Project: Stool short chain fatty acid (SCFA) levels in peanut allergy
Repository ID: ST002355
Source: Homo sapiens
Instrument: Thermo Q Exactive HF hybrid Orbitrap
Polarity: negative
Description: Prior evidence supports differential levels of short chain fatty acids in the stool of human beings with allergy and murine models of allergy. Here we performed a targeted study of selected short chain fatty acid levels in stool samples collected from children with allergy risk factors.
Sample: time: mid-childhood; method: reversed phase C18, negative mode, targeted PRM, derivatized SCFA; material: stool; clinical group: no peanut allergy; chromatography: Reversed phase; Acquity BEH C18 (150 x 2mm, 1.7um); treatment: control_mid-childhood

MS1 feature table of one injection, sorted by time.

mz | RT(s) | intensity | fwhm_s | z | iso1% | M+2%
176.884 | 380 | 3.7e3 | 3 | - | - | -
316.875 | 380 | 3.5e3 | 5 | - | - | -
184.895 | 381 | 4.1e3 | 3 | - | - | -
191.107 | 381 | 3.8e3 | 15 | - | - | -
159.886 | 381 | 3.6e3 | 6 | - | - | -
196.894 | 381 | 5.4e3 | 21 | - | - | -
285.927 | 381 | 4.7e3 | 17 | - | - | -
365.849 | 381 | 4.3e3 | 2 | - | - | -
298.943 | 381 | 4.0e3 | 8 | - | - | -
314.874 | 381 | 4.3e3 | 8 | - | - | -
303.932 | 381 | 4.1e3 | 9 | - | - | -
218.934 | 381 | 3.5e3 | 7 | - | - | -
396.066 | 382 | 2.0e4 | 3 | - | - | -
250.047 | 382 | 1.5e4 | 3 | - | - | -
350.061 | 382 | 7.3e3 | 3 | - | - | -
180.923 | 382 | 6.6e3 | 8 | - | - | -
378.964 | 382 | 5.2e3 | 2 | - | - | -
393.103 | 382 | 5.0e3 | 3 | - | - | -
174.926 | 382 | 3.6e3 | 2 | - | - | -
336.891 | 382 | 3.5e3 | 4 | - | - | -
433.837 | 382 | 3.5e3 | 7 | - | - | -
208.036 | 382 | 4.7e3 | 3 | - | - | -
200.129 | 382 | 3.9e3 | 8 | - | - | -
162.912 | 382 | 3.6e3 | 4 | - | - | -
255.882 | 382 | 3.6e3 | 4 | - | - | -
155.070 | 382 | 3.5e3 | 5 | - | - | -
279.110 | 382 | 6.3e3 | 4 | - | - | -
172.936 | 382 | 4.6e3 | 32 | - | - | -
387.115 | 382 | 4.3e3 | 8 | - | - | -
191.931 | 383 | 4.9e3 | 17 | - | - | -
398.887 | 383 | 3.7e3 | 1 | - | - | -
186.113 | 383 | 4.0e3 | 2 | - | - | -
391.897 | 383 | 3.6e3 | 11 | - | - | -
171.019 | 383 | 3.5e3 | 6 | - | - | -
235.861 | 384 | 9.6e3 | 18 | - | - | -
334.881 | 384 | 4.2e3 | 30 | - | - | -
198.966 | 384 | 4.8e3 | 44 | - | - | -
180.812 | 384 | 4.3e3 | 9 | - | - | -
236.759 | 384 | 4.0e3 | 14 | - | - | -
228.963 | 384 | 1.1e4 | 165 | - | - | -
319.888 | 384 | 4.4e3 | 14 | - | - | -
267.082 | 384 | 4.1e3 | 3 | - | - | -
204.966 | 384 | 4.0e3 | 12 | - | - | -
154.973 | 385 | 1.6e4 | 52 | - | - | -
196.946 | 385 | 1.4e4 | 27 | - | - | -
174.997 | 385 | 5.4e3 | 3 | - | - | -
248.891 | 385 | 4.9e3 | 13 | - | - | -
209.833 | 385 | 4.3e3 | 12 | - | - | -
373.906 | 385 | 4.3e3 | 4 | - | - | -
181.017 | 385 | 4.1e3 | 2 | - | - | -
249.031 | 385 | 4.0e3 | 4 | - | - | -
231.124 | 385 | 3.9e3 | 2 | - | - | -
196.943 | 385 | 3.6e3 | 2 | - | - | -
339.100 | 385 | 4.4e3 | 4 | - | - | -
322.893 | 385 | 3.6e3 | 4 | - | - | -
341.906 | 385 | 3.9e3 | 7 | - | - | -
385.868 | 386 | 4.1e3 | 10 | - | - | -
389.892 | 386 | 3.9e3 | 12 | - | - | -
276.922 | 386 | 4.3e3 | 12 | - | - | -
274.961 | 386 | 3.8e3 | 8 | - | - | -
359.853 | 387 | 3.7e3 | 18 | - | - | -
196.943 | 387 | 3.8e3 | 13 | - | - | -
280.899 | 387 | 3.7e3 | 3 | - | - | -
191.144 | 387 | 5.4e3 | 3 | - | - | -
243.956 | 387 | 3.8e3 | 7 | - | - | -
273.135 | 388 | 4.3e3 | 6 | - | - | -
196.894 | 388 | 4.0e3 | 9 | - | - | -
360.045 | 388 | 9.8e3 | 3 | - | - | -
172.982 | 388 | 3.6e3 | 10 | - | - | -
231.124 | 388 | 3.9e3 | 2 | - | - | -
285.080 | 389 | 1.1e4 | 14 | - | - | -
235.992 | 389 | 5.3e3 | 2 | - | - | -
395.962 | 389 | 4.0e3 | 14 | - | - | -
174.998 | 389 | 3.8e3 | 1 | - | - | -
316.875 | 389 | 4.7e3 | 5 | - | - | -
355.894 | 389 | 4.3e3 | 20 | - | - | -
325.116 | 389 | 7.8e3 | 3 | - | - | -
201.113 | 389 | 3.6e3 | 8 | - | - | -
439.109 | 390 | 1.6e4 | 3 | - | - | -
180.923 | 390 | 6.6e3 | 11 | - | - | -
265.066 | 390 | 5.9e3 | 3 | - | - | -
191.930 | 390 | 4.2e3 | 11 | - | - | -
332.050 | 390 | 4.2e3 | 2 | - | - | -
360.954 | 390 | 9.0e3 | 2 | - | - | -
174.001 | 390 | 5.5e3 | 27 | - | - | -
180.812 | 390 | 4.4e3 | 5 | - | - | -
176.884 | 390 | 4.2e3 | 22 | - | - | -
363.876 | 390 | 3.6e3 | 6 | - | - | -
216.919 | 390 | 4.2e3 | 29 | - | - | -
329.143 | 390 | 3.5e3 | 4 | - | - | -
362.951 | 390 | 4.6e3 | 2 | - | - | -
268.907 | 391 | 3.7e3 | 10 | - | - | -
213.982 | 391 | 3.7e3 | 6 | - | - | -
171.831 | 391 | 4.4e3 | 14 | - | - | -
342.825 | 391 | 4.2e3 | 11 | - | - | -
284.925 | 391 | 4.1e3 | 28 | - | - | -
226.900 | 391 | 4.1e3 | 16 | - | - | -
235.989 | 391 | 9.4e3 | 5 | - | - | -
174.996 | 391 | 7.8e3 | 5 | - | - | -
227.038 | 391 | 4.4e3 | 12 | - | - | -
303.932 | 391 | 4.2e3 | 9 | - | - | -
181.015 | 392 | 5.6e3 | 5 | - | - | -
249.029 | 392 | 5.3e3 | 4 | - | - | -
257.909 | 392 | 4.7e3 | 33 | - | - | -
356.924 | 392 | 3.8e3 | 2 | - | - | -
321.912 | 392 | 3.5e3 | 8 | - | - | -
327.860 | 392 | 4.1e3 | 32 | - | - | -
385.874 | 392 | 3.9e3 | 4 | - | - | -
402.899 | 392 | 3.8e3 | 18 | - | - | -
208.973 | 392 | 3.6e3 | 9 | - | - | -
167.836 | 392 | 1.2e4 | 54 | - | - | -
252.099 | 392 | 5.6e3 | 3 | - | - | -
168.923 | 392 | 3.9e3 | 2 | - | - | -
244.154 | 392 | 3.7e3 | 3 | - | - | -
258.039 | 392 | 4.6e3 | 16 | - | - | -
315.864 | 392 | 4.3e3 | 27 | - | - | -
377.844 | 392 | 4.1e3 | 17 | - | - | -
387.115 | 392 | 3.9e3 | 22 | - | - | -
492.806 | 392 | 3.8e3 | 11 | - | - | -
168.980 | 392 | 3.6e3 | 8 | - | - | -
157.872 | 393 | 8.4e3 | 12 | - | - | -
215.092 | 393 | 4.9e3 | 53 | - | - | -
264.909 | 393 | 3.5e3 | 7 | - | - | -
161.045 | 393 | 4.1e3 | 2 | - | - | -
393.850 | 393 | 4.8e3 | 12 | - | - | -
374.147 | 393 | 4.1e3 | 2 | - | - | -
266.079 | 393 | 2.0e4 | 4 | - | - | -
257.103 | 393 | 9.3e3 | 25 | - | - | -
412.098 | 393 | 6.5e3 | 3 | - | - | -
206.057 | 394 | 2.0e4 | 3 | - | - | -
298.105 | 394 | 6.0e3 | 2 | - | - | -
189.921 | 394 | 5.1e3 | 31 | - | - | -
248.891 | 394 | 4.7e3 | 5 | - | - | -
438.874 | 394 | 4.0e3 | 14 | - | - | -
186.113 | 394 | 3.9e3 | 8 | - | - | -
187.014 | 394 | 3.9e3 | 15 | - | - | -
273.135 | 394 | 3.7e3 | 4 | - | - | -
259.014 | 394 | 3.6e3 | 15 | - | - | -
164.035 | 394 | 3.5e3 | 16 | - | - | -
179.034 | 394 | 7.5e3 | 8 | - | - | -
336.041 | 394 | 4.0e3 | 3 | - | - | -
336.891 | 395 | 3.9e3 | 7 | - | - | -
444.892 | 395 | 3.9e3 | 3 | - | - | -
408.067 | 395 | 3.6e3 | 2 | - | - | -
191.931 | 395 | 4.7e3 | 11 | - | - | -
161.045 | 395 | 3.6e3 | 3 | - | - | -
274.960 | 395 | 3.5e3 | 4 | - | - | -
160.982 | 396 | 4.0e3 | 19 | - | - | -
218.934 | 396 | 3.7e3 | 16 | - | - | -
424.116 | 396 | 9.7e3 | 3 | - | - | -
157.871 | 396 | 8.7e3 | 4 | - | - | -
282.884 | 397 | 3.6e3 | 2 | - | - | -
239.129 | 397 | 4.4e3 | 24 | - | - | -
464.879 | 397 | 4.3e3 | 42 | - | - | -
257.819 | 397 | 3.7e3 | 6 | - | - | -
277.067 | 398 | 4.6e3 | 7 | - | - | -
377.867 | 398 | 4.1e3 | 10 | - | - | -
237.897 | 398 | 6.6e3 | 17 | - | - | -
390.902 | 398 | 5.4e3 | 47 | - | - | -
263.890 | 398 | 4.3e3 | 5 | - | - | -
241.914 | 398 | 3.9e3 | 8 | - | - | -
451.109 | 398 | 3.6e3 | 2 | - | - | -
204.966 | 398 | 3.5e3 | 2 | - | - | -
337.116 | 398 | 9.7e3 | 3 | - | - | -
163.897 | 398 | 6.7e3 | 9 | - | - | -
249.030 | 398 | 4.6e3 | 12 | - | - | -
364.878 | 398 | 3.9e3 | 7 | - | - | -
276.063 | 398 | 5.3e3 | 2 | - | - | -
268.907 | 399 | 3.8e3 | 10 | - | - | -
283.954 | 399 | 3.6e3 | 6 | - | - | -
245.103 | 399 | 3.5e3 | 21 | - | - | -
209.833 | 400 | 4.1e3 | 15 | - | - | -
172.929 | 400 | 3.7e3 | 9 | - | - | -
299.115 | 400 | 8.2e3 | 2 | - | - | -
359.946 | 400 | 7.9e3 | 2 | - | - | -
299.935 | 400 | 6.4e3 | 3 | - | - | -
208.961 | 400 | 4.6e3 | 3 | - | - | -
377.951 | 400 | 8.7e3 | 3 | - | - | -
334.881 | 400 | 4.2e3 | 18 | - | - | -
255.882 | 400 | 3.7e3 | 3 | - | - | -
162.982 | 401 | 4.7e3 | 63 | - | - | -
252.099 | 401 | 4.7e3 | 3 | - | - | -
185.916 | 401 | 6.8e3 | 56 | - | - | -
167.071 | 401 | 3.9e3 | 14 | - | - | -
316.875 | 401 | 3.5e3 | 10 | - | - | -
334.102 | 401 | 4.2e3 | 2 | - | - | -
181.917 | 401 | 4.0e3 | 19 | - | - | -
276.922 | 401 | 4.0e3 | 12 | - | - | -
248.891 | 401 | 3.6e3 | 3 | - | - | -
190.904 | 401 | 3.5e3 | 5 | - | - | -
180.923 | 402 | 6.4e3 | 14 | - | - | -
363.876 | 402 | 4.0e3 | 10 | - | - | -
499.217 | 402 | 4.5e3 | 3 | - | - | -
302.092 | 402 | 4.4e3 | 3 | - | - | -
381.111 | 402 | 3.9e3 | 2 | - | - | -
168.923 | 402 | 3.6e3 | 5 | - | - | -
389.892 | 402 | 3.6e3 | 9 | - | - | -
386.232 | 402 | 1.4e4 | 3 | 1 | 20 | -
449.227 | 402 | 6.8e3 | 2 | - | - | -
234.052 | 403 | 5.6e3 | 3 | - | - | -
